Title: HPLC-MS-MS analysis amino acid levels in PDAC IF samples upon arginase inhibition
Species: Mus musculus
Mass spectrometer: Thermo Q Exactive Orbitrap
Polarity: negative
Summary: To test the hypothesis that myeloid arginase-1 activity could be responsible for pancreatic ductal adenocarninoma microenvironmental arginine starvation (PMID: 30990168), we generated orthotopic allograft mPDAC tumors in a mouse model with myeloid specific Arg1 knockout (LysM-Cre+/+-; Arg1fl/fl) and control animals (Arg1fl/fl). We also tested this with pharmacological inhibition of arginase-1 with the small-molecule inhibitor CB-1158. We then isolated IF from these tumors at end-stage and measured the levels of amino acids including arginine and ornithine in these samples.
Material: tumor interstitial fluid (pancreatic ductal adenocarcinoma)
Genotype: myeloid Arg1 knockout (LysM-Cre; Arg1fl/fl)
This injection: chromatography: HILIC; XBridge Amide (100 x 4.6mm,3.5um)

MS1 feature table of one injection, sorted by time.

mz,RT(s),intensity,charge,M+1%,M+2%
136.028,416,7.1e5,1,6,-
208.964,416,2.8e5,-,-,-
192.990,416,2.5e5,-,-,-
302.066,416,2.2e5,-,-,-
196.029,416,2.2e5,-,-,-
190.051,416,1.6e5,-,-,-
303.083,416,1.6e5,-,-,-
127.001,416,1.5e5,-,-,-
156.998,416,1.0e5,-,-,-
194.987,416,8.7e4,-,-,-
92.026,416,8.1e4,-,-,-
210.961,416,7.8e4,-,-,-
171.027,416,6.3e4,-,-,-
238.049,416,6.2e4,-,-,-
195.053,416,5.9e4,-,-,-
119.947,416,5.4e4,-,-,-
186.114,416,4.8e4,-,-,-
202.026,416,4.8e4,-,-,-
116.929,416,4.6e4,-,-,-
290.967,416,4.3e4,-,-,-
230.013,416,2.6e4,-,-,-
135.358,416,2.4e4,-,-,-
266.922,418,1.2e5,-,-,-
358.045,418,1.0e5,-,-,-
282.896,418,7.9e4,-,-,-
284.894,418,6.7e4,-,-,-
285.271,418,4.0e4,-,-,-
96.970,419,5.1e5,-,-,-
132.947,419,4.1e5,-,-,-
286.925,419,3.0e5,-,-,-
304.896,419,2.8e5,-,-,-
192.034,419,2.7e5,-,-,-
302.899,419,2.4e5,-,-,-
118.970,419,2.2e5,-,-,-
165.019,419,2.1e5,-,-,-
98.967,419,1.9e5,-,-,-
228.981,419,1.7e5,-,-,-
210.990,419,1.6e5,-,-,-
196.041,419,1.4e5,-,-,-
168.858,419,1.4e5,-,-,-
182.834,419,1.3e5,-,-,-
166.861,419,1.3e5,-,-,-
125.900,419,1.2e5,-,-,-
184.832,419,1.1e5,-,-,-
268.919,419,9.5e4,-,-,-
156.001,419,9.2e4,-,-,-
153.869,419,6.7e4,-,-,-
174.099,419,6.1e4,-,-,-
250.948,419,6.1e4,-,-,-
161.009,419,5.8e4,-,-,-
162.023,419,5.7e4,-,-,-
135.196,419,5.2e4,-,-,-
255.822,419,4.6e4,-,-,-
209.020,419,4.5e4,-,-,-
210.993,419,4.0e4,-,-,-
86.000,419,3.9e4,-,-,-
156.005,419,2.9e4,-,-,-
134.304,419,2.7e4,-,-,-
60.993,419,2.7e4,-,-,-
116.973,421,6.8e5,-,-,-
192.959,421,4.5e5,-,-,-
245.007,421,3.2e5,-,-,-
244.023,421,1.9e5,-,-,-
150.887,421,1.8e5,-,-,-
163.840,421,1.8e5,-,-,-
152.884,421,1.7e5,-,-,-
207.051,421,1.3e5,-,-,-
194.956,421,1.2e5,-,-,-
283.052,421,1.1e5,-,-,-
220.971,421,1.1e5,-,-,-
247.004,421,1.0e5,-,-,-
142.994,421,9.6e4,-,-,-
214.997,421,6.9e4,-,-,-
154.934,421,6.3e4,-,-,-
228.900,421,5.5e4,-,-,-
176.981,421,4.8e4,-,-,-
139.051,421,4.3e4,-,-,-
164.058,421,3.9e4,-,-,-
208.935,422,7.8e5,-,-,-
130.889,422,7.1e5,-,-,-
128.892,422,5.7e5,-,-,-
144.870,422,4.8e5,-,-,-
146.867,422,4.4e5,-,-,-
281.054,422,3.9e5,-,-,-
210.932,422,3.1e5,-,-,-
168.914,422,3.1e5,-,-,-
160.842,422,3.0e5,-,-,-
162.839,422,2.8e5,-,-,-
86.025,422,2.5e5,-,-,-
132.886,422,2.5e5,-,-,-
164.840,422,2.3e5,-,-,-
162.843,422,2.3e5,-,-,-
213.017,422,1.9e5,-,-,-
165.837,422,1.6e5,-,-,-
148.864,422,1.4e5,-,-,-
152.002,422,1.2e5,-,-,-
148.033,422,1.1e5,-,-,-
110.025,422,9.0e4,-,-,-
152.937,422,8.9e4,-,-,-
180.034,422,8.9e4,-,-,-
209.934,422,7.9e4,-,-,-
215.015,422,7.7e4,-,-,-
286.912,422,6.2e4,-,-,-
250.981,422,5.4e4,-,-,-
167.035,422,5.4e4,-,-,-
151.007,422,5.2e4,-,-,-
246.020,422,5.0e4,-,-,-
312.909,422,4.1e4,-,-,-
152.872,422,3.7e4,-,-,-
134.884,422,3.6e4,-,-,-
172.908,422,3.5e4,-,-,-
213.150,422,3.5e4,-,-,-
240.064,422,3.2e4,-,-,-
101.024,424,6.7e5,1,5,-
330.919,424,6.0e4,-,-,-
165.056,424,2.9e4,-,-,-
129.039,426,4.0e5,-,-,-
194.049,426,2.9e4,-,-,-
409.104,426,2.7e4,-,-,-
148.007,428,4.4e4,-,-,-
133.014,430,4.6e4,-,-,-
78.919,430,2.2e4,-,-,-
142.973,431,4.0e5,-,-,-
87.973,431,3.1e5,-,-,-
193.979,431,2.0e5,-,-,-
89.970,431,1.9e5,-,-,-
123.949,431,9.0e4,-,-,-
106.923,431,6.0e4,-,-,-
327.486,431,3.2e4,-,-,-
462.989,431,3.2e4,-,-,-
250.976,431,3.0e4,-,-,-
199.970,431,3.0e4,-,-,-
91.967,431,2.9e4,-,-,-
80.917,431,2.8e4,-,-,-
197.022,431,2.6e4,-,-,-
72.943,433,6.1e5,-,-,-
140.976,433,4.3e5,-,-,-
195.976,433,2.9e5,-,-,-
134.049,433,1.5e5,-,-,-
197.973,433,1.4e5,-,-,-
128.029,433,1.3e5,-,-,-
144.970,433,1.3e5,-,-,-
74.940,433,9.8e4,-,-,-
329.483,433,8.9e4,-,-,-
125.946,433,8.5e4,-,-,-
328.484,433,6.5e4,-,-,-
330.481,433,6.3e4,-,-,-
301.983,433,5.6e4,-,-,-
108.920,433,5.6e4,-,-,-
248.979,433,5.2e4,-,-,-
101.061,433,5.0e4,-,-,-
354.986,433,4.2e4,-,-,-
303.980,433,4.2e4,-,-,-
355.984,433,4.1e4,-,-,-
127.943,433,3.8e4,-,-,-
356.983,433,3.7e4,-,-,-
246.982,433,3.2e4,-,-,-
331.480,433,3.1e4,-,-,-
128.043,433,2.9e4,-,-,-
188.101,433,2.8e4,-,-,-
76.012,433,1.9e4,-,-,-
131.035,434,6.2e5,-,-,-
164.012,434,4.2e5,1,6,33
159.066,434,1.7e5,-,-,-
83.051,434,1.2e5,-,-,-
152.996,434,5.2e4,-,-,-
169.029,434,4.7e4,-,-,-
128.028,434,4.4e4,-,-,-
110.985,434,4.3e4,-,-,-
128.187,434,3.6e4,-,-,-
171.042,434,2.8e4,-,-,-
165.100,434,2.3e4,-,-,-
393.975,434,2.3e4,-,-,-
102.020,436,4.6e5,-,-,-
96.987,436,3.7e5,-,-,-
173.082,436,2.1e5,-,-,-
129.032,436,1.5e5,-,-,-
198.954,436,1.1e5,-,-,-
319.241,436,8.7e4,-,-,-
252.942,436,7.9e4,-,-,-
365.247,436,6.6e4,-,-,-
112.999,436,6.3e4,-,-,-
82.972,436,4.4e4,-,-,-
158.082,437,7.7e5,-,-,-
195.010,437,6.8e5,-,-,-
210.932,437,5.7e5,-,-,-
139.985,437,5.1e5,-,-,-
167.989,437,4.0e5,-,-,-
189.034,437,3.8e5,-,-,-
136.020,437,3.7e5,-,-,-
130.957,437,3.6e5,-,-,-
187.098,437,3.2e5,-,-,-
88.004,437,3.1e5,-,-,-
158.034,437,3.1e5,-,-,-
130.015,437,2.8e5,-,-,-
97.004,437,2.7e5,-,-,-
187.020,437,2.7e5,-,-,-
164.840,437,2.2e5,-,-,-
112.896,437,2.2e5,-,-,-
165.837,437,2.2e5,-,-,-
162.843,437,2.0e5,-,-,-
163.840,437,2.0e5,-,-,-
96.922,437,2.0e5,-,-,-
393.278,437,1.7e5,-,-,-
172.098,437,1.6e5,-,-,-
140.010,437,1.6e5,-,-,-
118.054,437,1.3e5,-,-,-
169.986,437,1.3e5,-,-,-
159.030,437,1.2e5,-,-,-
148.065,437,9.8e4,-,-,-
82.955,437,9.1e4,-,-,-
154.999,437,8.3e4,-,-,-
391.978,437,7.8e4,-,-,-
192.067,437,7.6e4,-,-,-
171.066,437,6.8e4,-,-,-
155.046,437,6.4e4,-,-,-
121.033,437,6.1e4,-,-,-
253.085,437,6.1e4,-,-,-
136.863,437,5.9e4,-,-,-
190.036,439,6.6e5,-,-,-
89.046,439,6.3e5,-,-,-
148.991,439,6.0e5,-,-,-
85.030,439,6.0e5,-,-,-
228.009,439,5.9e5,-,-,-
222.012,439,5.8e5,-,-,-
117.056,439,5.6e5,-,-,-
229.048,439,5.4e5,-,-,-
244.023,439,4.6e5,-,-,-
289.037,439,3.6e5,-,-,-
239.059,439,3.2e5,-,-,-
223.016,439,2.8e5,-,-,-
83.025,439,2.7e5,-,-,-
183.007,439,2.6e5,-,-,-
222.969,439,2.5e5,-,-,-
231.045,439,2.4e5,-,-,-
165.019,439,2.4e5,-,-,-
132.868,439,2.1e5,-,-,-
162.839,439,2.1e5,-,-,-
165.040,439,2.1e5,-,-,-
131.045,439,1.9e5,-,-,-
188.093,439,1.9e5,-,-,-
156.067,439,1.8e5,-,-,-
284.268,439,1.7e5,-,-,-
83.014,439,1.6e5,-,-,-
175.001,439,1.6e5,-,-,-
144.030,439,1.4e5,-,-,-
132.954,439,1.4e5,-,-,-
215.129,439,1.3e5,-,-,-
246.020,439,1.3e5,-,-,-
268.070,439,1.3e5,-,-,-
158.046,439,1.2e5,-,-,-
175.025,439,1.1e5,-,-,-
172.025,439,1.0e5,-,-,-
136.892,440,5.8e5,-,-,-
200.061,440,5.6e5,-,-,-
189.000,440,5.6e5,-,-,-
139.017,440,5.6e5,-,-,-
162.056,440,2.9e5,-,-,-
245.007,440,1.6e5,-,-,-
143.035,440,1.3e5,-,-,-
357.106,441,2.2e5,-,-,-
135.895,441,1.8e5,-,-,-
198.925,441,1.6e5,-,-,-
173.096,443,6.4e5,-,-,-
241.057,443,3.1e5,-,-,-
150.976,443,1.5e5,-,-,-
148.980,444,7.6e5,-,-,-
307.035,444,6.3e5,-,-,-
199.805,444,4.9e5,-,-,-
263.059,444,4.8e5,-,-,-
89.415,444,3.5e5,-,-,-
153.030,444,2.7e5,-,-,-
191.038,444,1.9e5,-,-,-
134.865,444,1.7e5,-,-,-
164.954,446,6.3e5,-,-,-
193.072,446,5.5e5,-,-,-
277.024,446,3.9e5,-,-,-
252.980,446,3.4e5,-,-,-
331.117,446,3.0e5,-,-,-
339.076,446,1.9e5,-,-,-
151.075,446,1.4e5,-,-,-
207.078,446,1.2e5,-,-,-
88.633,447,5.2e5,-,-,-
155.010,447,4.0e5,-,-,-
88.636,447,3.4e5,-,-,-
92.033,447,2.8e5,-,-,-
89.417,448,7.3e5,-,-,-
302.055,448,3.0e5,-,-,-
185.012,448,2.3e5,-,-,-
80.975,450,8.3e5,-,-,-
172.986,450,7.8e5,-,-,-
146.046,450,5.2e5,-,-,-
269.054,450,3.9e5,-,-,-
247.014,450,3.1e5,-,-,-
114.024,450,2.2e5,-,-,-
159.030,451,4.8e5,-,-,-
208.935,451,3.1e5,-,-,-
82.972,451,2.8e5,-,-,-
135.027,451,2.8e5,-,-,-
232.998,451,2.0e5,-,-,-
89.201,453,5.9e5,-,-,-
215.033,453,1.2e5,-,-,-
211.986,453,9.3e4,-,-,-
229.048,454,8.1e5,-,-,-
112.986,454,7.9e5,-,-,-
202.987,454,6.2e5,-,-,-
128.960,454,5.2e5,-,-,-
88.996,454,4.3e5,-,-,-
96.969,454,2.9e5,-,-,-
188.972,454,2.9e5,-,-,-
163.061,454,2.7e5,-,-,-
305.018,454,2.1e5,-,-,-
254.015,454,2.1e5,-,-,-
140.986,454,2.0e5,-,-,-
214.996,454,1.9e5,-,-,-
201.113,454,1.8e5,-,-,-
242.078,454,1.4e5,-,-,-
199.098,454,1.2e5,-,-,-
165.023,454,1.0e5,-,-,-
283.104,454,9.0e4,-,-,-
135.971,454,8.0e4,-,-,-
130.092,456,1.9e5,-,-,-
102.957,456,1.8e5,-,-,-
231.045,456,1.7e5,-,-,-
212.023,456,1.5e5,-,-,-
214.049,456,1.2e5,-,-,-
236.005,456,1.1e5,-,-,-
205.092,456,1.1e5,-,-,-
89.083,457,3.0e5,-,-,-
89.201,457,1.5e5,-,-,-
131.084,457,1.0e5,-,-,-
139.109,457,9.3e4,-,-,-
295.085,457,5.8e4,-,-,-
175.001,457,5.2e4,-,-,-
228.064,458,1.3e5,-,-,-
235.082,458,1.2e5,-,-,-
127.897,458,5.7e4,-,-,-
136.101,460,6.4e5,-,-,-
88.850,460,6.0e5,-,-,-
133.052,460,4.2e5,-,-,-
130.082,460,1.8e5,-,-,-
118.931,460,1.4e5,-,-,-
212.090,460,1.3e5,-,-,-
217.083,460,1.3e5,-,-,-
290.052,460,9.7e4,-,-,-
136.107,460,8.4e4,-,-,-
130.127,460,7.3e4,-,-,-
209.004,460,4.3e4,-,-,-
201.017,460,4.0e4,-,-,-
165.019,461,4.5e5,-,-,-
116.972,461,3.9e5,-,-,-
310.115,461,2.4e5,1,25,-
130.092,461,1.8e5,-,-,-
130.083,461,1.3e5,-,-,-
308.062,461,1.1e5,-,-,-
89.010,461,9.6e4,-,-,-
248.973,461,8.3e4,-,-,-
187.010,461,7.6e4,-,-,-
94.991,461,7.3e4,-,-,-
244.023,461,6.8e4,-,-,-
266.088,461,5.9e4,-,-,-
227.015,461,5.6e4,-,-,-
253.031,461,3.9e4,-,-,-
222.098,463,2.7e5,-,-,-
132.946,463,2.1e5,-,-,-
285.094,463,1.4e5,-,-,-
118.970,463,1.4e5,-,-,-
282.084,463,1.3e5,-,-,-
312.130,463,1.2e5,-,-,-
203.051,463,1.1e5,-,-,-
238.019,463,1.0e5,-,-,-
222.045,463,1.0e5,-,-,-
212.016,463,1.0e5,-,-,-
134.047,463,8.4e4,-,-,-
227.990,463,7.9e4,-,-,-
342.141,463,7.7e4,-,-,-
214.013,463,4.1e4,-,-,-
216.031,463,4.1e4,-,-,-
192.067,463,3.0e4,-,-,-
201.054,464,3.4e5,-,-,-
165.077,464,2.9e5,-,-,-
375.148,464,2.7e5,-,-,-
185.022,464,2.7e5,-,-,-
340.125,464,2.1e5,-,-,-
283.078,464,2.1e5,-,-,-
130.015,464,2.1e5,-,-,-
220.083,464,1.8e5,-,-,-
230.047,464,1.8e5,-,-,-
311.062,464,1.7e5,-,-,-
369.134,464,1.5e5,-,-,-
293.052,464,1.2e5,-,-,-
100.040,464,1.0e5,-,-,-
282.045,464,8.8e4,-,-,-
206.002,464,8.1e4,-,-,-
299.006,464,7.9e4,-,-,-
172.958,464,7.2e4,-,-,-
323.062,464,6.9e4,-,-,-
183.007,464,6.5e4,-,-,-
132.967,464,6.0e4,-,-,-
292.092,464,5.8e4,-,-,-
